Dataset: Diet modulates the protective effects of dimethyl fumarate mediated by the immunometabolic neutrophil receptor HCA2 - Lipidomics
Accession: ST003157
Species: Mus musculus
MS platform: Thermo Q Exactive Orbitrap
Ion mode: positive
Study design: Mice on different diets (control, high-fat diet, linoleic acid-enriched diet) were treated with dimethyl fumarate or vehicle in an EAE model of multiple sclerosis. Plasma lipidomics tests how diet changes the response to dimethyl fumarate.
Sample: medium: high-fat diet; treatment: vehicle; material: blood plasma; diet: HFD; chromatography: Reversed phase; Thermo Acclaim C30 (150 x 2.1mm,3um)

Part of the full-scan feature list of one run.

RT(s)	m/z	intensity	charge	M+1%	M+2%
313	990.637	3.3e5	2	185	-
313	919.584	2.9e5	-	-	-
313	1182.756	2.8e5	-	-	-
313	1056.926	2.7e5	2	85	-
313	871.551	2.7e5	-	-	-
313	1138.729	2.5e5	-	-	-
313	1160.738	2.4e5	-	-	-
313	897.319	2.2e5	2	87	-
313	930.339	2.1e5	2	81	-
313	919.333	2.1e5	2	82	-
313	1079.694	2.0e5	-	-	-
313	886.060	2.0e5	2	112	-
313	897.066	2.0e5	1	67	-
314	934.641	6.1e6	1	62	22
314	955.570	5.9e6	1	60	24
314	939.596	5.0e6	1	65	26
314	1002.145	5.8e5	-	-	-
314	1013.402	5.7e5	-	-	-
314	980.382	5.4e5	-	-	-
314	1001.894	5.3e5	2	107	-
314	991.389	5.2e5	-	-	-
314	1024.158	4.4e5	-	-	-
314	979.628	4.1e5	-	-	-
314	897.568	3.8e5	-	-	-
314	1035.165	3.7e5	2	122	-
314	1023.907	3.7e5	2	102	-
314	924.597	3.4e5	-	-	-
314	1034.913	3.2e5	2	100	-
314	908.574	3.0e5	-	-	-
314	875.558	2.9e5	-	-	-
314	1012.649	2.8e5	2	193	-
314	1045.921	2.8e5	2	103	-
314	1046.171	2.8e5	-	-	-
314	853.541	2.8e5	-	-	-
314	876.571	2.8e5	-	-	-
314	426.336	2.7e5	-	-	-
314	932.610	2.6e5	-	-	-
314	536.408	2.6e5	-	-	-
314	875.305	2.5e5	-	-	-
314	864.548	2.4e5	-	-	-
314	1149.733	2.2e5	-	-	-
314	831.534	2.1e5	-	-	-
314	1069.442	2.1e5	-	-	-
314	886.310	2.1e5	2	80	-
314	1149.983	2.1e5	-	-	-
314	1105.708	2.0e5	-	-	-
314	908.325	2.0e5	2	83	-
314	984.635	2.0e5	-	-	-
314	1068.184	1.9e5	2	105	-
314	952.362	1.9e5	-	-	-
316	1127.720	2.0e5	-	-	-
319	592.434	5.6e5	1	33	-
319	557.457	3.0e5	-	-	-
319	575.467	2.7e5	1	43	-
319	1057.178	2.5e5	2	106	-
319	836.130	2.4e5	-	-	-
320	1024.662	5.0e5	-	-	-
320	1035.921	4.9e5	2	85	-
320	1036.172	4.8e5	-	-	-
320	1012.900	3.8e5	-	-	-
320	1058.185	3.5e5	-	-	-
320	1046.928	3.5e5	2	81	-
320	693.386	2.3e5	-	-	-
322	564.439	1.3e6	1	35	-
322	566.419	1.2e6	1	32	-
322	877.075	3.5e5	-	-	-
322	827.525	2.4e5	-	-	-
322	494.361	2.3e5	-	-	-
322	1068.940	2.1e5	-	-	-
322	996.648	1.9e5	-	-	-
324	538.424	3.6e6	1	31	6
324	979.881	5.8e5	-	-	-
324	560.406	4.6e5	-	-	-
324	1047.178	3.6e5	-	-	-
324	854.810	2.3e5	-	-	-
326	843.803	2.5e5	-	-	-
326	902.584	2.5e5	-	-	-
328	1024.914	6.0e5	2	76	-
328	1025.667	3.3e5	-	-	-
328	772.615	2.3e5	-	-	-
329	1002.901	8.1e5	2	83	-
329	991.642	7.4e5	1	79	-
329	1013.908	7.1e5	2	73	-
329	980.132	6.9e5	2	110	-
329	957.867	6.0e5	2	83	-
329	1025.165	5.8e5	-	-	-
329	990.887	5.6e5	-	-	-
329	946.861	5.3e5	-	-	-
329	968.874	5.3e5	-	-	-
329	1013.656	5.2e5	2	143	-
329	924.848	5.0e5	-	-	-
329	510.452	4.0e5	-	-	-
329	946.610	4.0e5	-	-	-
329	810.784	2.9e5	-	-	-
329	832.797	2.6e5	-	-	-
329	700.492	2.4e5	-	-	-
329	766.757	2.3e5	-	-	-
329	865.817	2.1e5	-	-	-
329	1094.702	2.0e5	-	-	-
329	799.526	1.9e5	-	-	-
331	1003.152	8.6e5	-	-	-
331	935.602	3.9e5	2	158	-
331	821.790	3.1e5	-	-	-
331	788.770	3.0e5	-	-	-
331	777.764	2.7e5	-	-	-
331	496.376	1.9e5	-	-	-
333	991.894	8.6e5	2	80	-
333	866.069	3.8e5	-	-	-
333	892.080	3.6e5	-	-	-
333	968.623	3.5e5	2	178	-
333	1036.674	3.5e5	-	-	-
333	1030.672	3.0e5	3	148	-
333	1028.660	1.9e5	-	-	-
335	959.126	1.0e6	1	15	-
335	980.888	1.0e6	2	71	-
335	590.455	1.0e6	1	33	-
335	992.146	9.1e5	2	64	-
335	969.882	9.1e5	2	85	-
335	484.436	7.9e5	1	36	-
335	958.119	7.2e5	-	-	-
335	947.112	6.8e5	2	114	-
335	1016.332	5.8e5	-	-	-
335	947.363	5.8e5	2	174	-
335	935.855	5.4e5	2	104	-
335	925.351	5.0e5	-	-	-
335	959.629	4.6e5	-	-	-
335	855.062	4.6e5	-	-	-
335	913.842	4.2e5	2	100	-
335	903.337	4.2e5	-	-	-
335	799.777	3.3e5	-	-	-
335	832.546	2.9e5	-	-	-
335	1243.471	2.4e5	-	-	-
335	880.821	2.3e5	-	-	-
335	1045.348	2.3e5	3	166	-
335	707.508	2.1e5	-	-	-
335	777.514	2.1e5	-	-	-
336	925.099	6.5e5	2	108	-
336	816.575	5.6e5	1	52	30
336	914.092	5.2e5	-	-	-
336	893.088	4.4e5	-	-	-
336	932.357	2.0e5	-	-	-
336	952.619	1.9e5	-	-	-
336	930.602	1.9e5	1	91	-
338	788.520	2.2e5	-	-	-
341	925.855	8.2e5	2	67	-
341	774.565	7.6e5	1	54	-
341	926.107	7.2e5	-	-	-
341	914.849	6.3e5	2	81	-
341	937.364	6.1e5	-	-	-
341	441.297	6.0e5	1	30	-
341	892.836	5.6e5	2	58	-
341	903.842	4.9e5	2	66	-
341	937.617	4.6e5	-	-	-
341	903.086	4.2e5	2	122	-
341	629.403	3.6e5	-	-	-
341	1015.997	3.2e5	-	-	-
341	889.089	2.7e5	2	95	-
341	870.067	2.7e5	-	-	-
341	1183.763	2.6e5	-	-	-
341	891.576	2.6e5	-	-	-
341	1124.727	2.4e5	-	-	-
341	910.094	2.4e5	-	-	-
341	948.873	2.1e5	-	-	-
341	1229.130	2.0e5	-	-	-
341	779.023	1.9e5	-	-	-
344	647.513	2.2e6	1	42	-
344	915.101	6.9e5	-	-	-
344	986.646	4.6e5	3	147	-
344	877.830	3.9e5	2	133	-
344	902.834	3.7e5	-	-	-
344	891.828	3.1e5	-	-	-
344	1228.795	2.9e5	-	-	-
344	899.088	2.7e5	-	-	-
344	881.325	2.7e5	1	66	-
344	925.523	2.6e5	-	-	-
344	1213.450	2.3e5	3	140	-
344	921.856	2.2e5	-	-	-
344	1168.416	2.1e5	-	-	-
344	933.114	1.9e5	-	-	-
346	755.561	1.5e6	1	50	-
346	782.497	1.3e6	1	55	-
346	669.494	8.6e5	-	-	-
346	971.971	5.4e5	3	166	-
346	888.333	5.1e5	2	92	-
346	867.076	4.0e5	2	94	-
346	899.339	3.4e5	2	119	-
346	926.610	2.9e5	-	-	-
346	859.816	2.8e5	-	-	-
346	910.345	2.8e5	1	74	-
346	871.075	2.7e5	-	-	-
346	781.557	2.7e5	-	-	-
346	1212.443	1.9e5	3	117	-
349	651.401	1.4e6	-	-	-
349	866.571	9.4e5	1	40	-
349	844.809	8.2e5	-	-	-
349	1128.734	7.0e5	-	-	-
349	877.577	6.7e5	2	55	-
349	892.583	6.4e5	-	-	-
349	881.830	6.3e5	-	-	-
349	888.585	5.6e5	1	46	-
